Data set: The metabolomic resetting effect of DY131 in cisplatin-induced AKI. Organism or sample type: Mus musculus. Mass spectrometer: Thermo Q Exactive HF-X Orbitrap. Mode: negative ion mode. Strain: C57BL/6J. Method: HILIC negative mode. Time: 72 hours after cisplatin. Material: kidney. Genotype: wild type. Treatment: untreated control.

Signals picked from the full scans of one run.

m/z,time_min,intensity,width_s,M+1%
346.990,5.31,1.1e5,4,-
206.009,5.31,7.9e4,11,-
178.050,5.31,7.0e4,95,-
152.995,5.32,8.1e4,11,-
281.248,5.34,1.6e5,160,-
117.018,5.34,1.4e5,7,-
197.092,5.34,6.3e4,6,-
396.005,5.34,6.1e4,4,-
366.108,5.35,1.8e5,8,-
279.232,5.35,1.7e5,60,-
189.087,5.35,1.4e5,5,-
256.236,5.35,9.1e4,82,-
286.977,5.35,9.0e4,7,-
157.122,5.35,8.0e4,4,-
286.023,5.37,1.2e5,6,-
210.037,5.37,1.0e5,5,-
73.028,5.37,5.5e4,16,-
204.087,5.38,9.5e4,5,-
149.044,5.40,1.9e5,15,-
131.034,5.40,1.9e5,16,-
71.013,5.40,1.8e5,9,-
120.037,5.40,1.5e5,332,-
95.013,5.40,1.2e5,6,-
237.091,5.40,8.4e4,8,-
182.031,5.40,5.5e4,8,-
105.018,5.41,1.8e5,17,-
160.060,5.41,1.5e5,6,-
274.060,5.41,6.8e4,4,-
164.070,5.41,6.8e4,14,-
163.024,5.41,5.8e4,13,-
196.001,5.43,2.0e5,9,-
191.019,5.43,1.0e5,19,-
133.013,5.43,7.2e4,6,-
203.022,5.43,4.7e4,7,-
177.039,5.43,4.6e4,9,-
74.024,5.43,2.1e4,8,-
96.968,5.45,7.9e4,8,-
167.012,5.45,6.4e4,9,-
208.984,5.45,4.8e4,6,-
190.036,5.45,3.4e4,7,-
259.012,5.45,2.8e4,5,-
168.102,5.45,1.7e4,6,-
132.029,5.46,7.9e4,6,-
229.082,5.46,2.6e4,6,-
184.957,5.48,9.9e4,6,-
94.029,5.48,8.9e4,156,-
192.033,5.48,6.9e4,12,-
158.909,5.48,3.5e4,7,-
172.097,5.48,1.6e4,5,-
293.176,5.48,1.5e4,5,-
146.965,5.49,2.6e5,5,-
199.968,5.49,1.5e5,5,-
174.991,5.49,7.1e4,7,-
144.065,5.49,4.3e4,6,-
315.080,5.49,4.3e4,5,-
359.051,5.49,4.2e4,4,-
165.054,5.49,2.8e4,8,-
299.005,5.49,1.4e4,5,-
287.052,5.51,7.8e4,5,-
129.055,5.51,7.1e4,10,-
233.154,5.51,2.6e4,7,-
125.899,5.52,7.2e4,6,-
250.144,5.52,1.6e4,6,-
230.114,5.54,7.4e4,3,-
309.170,5.54,4.0e4,7,-
139.050,5.55,1.8e5,4,-
109.051,5.55,1.7e5,4,-
125.034,5.55,3.6e4,6,-
214.048,5.57,8.5e4,6,-
142.050,5.57,7.4e4,30,-
202.938,5.58,1.5e5,7,-
157.533,5.58,1.4e5,10,-
204.935,5.58,9.3e4,4,-
982.736,5.60,1.3e5,5,-
312.932,5.60,1.2e5,6,-
590.830,5.60,1.1e5,5,-
156.449,5.61,2.6e5,8,-
688.808,5.61,1.9e5,5,-
410.909,5.61,1.4e5,6,-
132.945,5.61,1.4e5,5,-
884.758,5.61,1.4e5,5,-
187.000,5.61,1.4e5,5,-
942.804,5.61,1.4e5,4,-
143.969,5.61,1.3e5,5,-
588.832,5.63,2.3e5,6,-
604.865,5.63,2.0e5,5,-
882.763,5.63,2.0e5,5,-
786.785,5.63,1.9e5,5,-
980.738,5.63,1.7e5,5,-
490.857,5.64,9.2e4,8,-
294.902,5.66,1.4e5,5,-
392.879,5.66,1.3e5,9,-
314.980,5.66,6.3e4,11,-
244.093,5.67,2.3e5,3,-
212.103,5.67,1.9e5,3,-
109.051,5.67,1.6e5,4,-
179.037,5.67,1.1e5,7,-
166.050,5.67,5.9e4,50,-
165.052,5.69,4.2e4,9,-
297.243,5.69,3.1e4,6,-
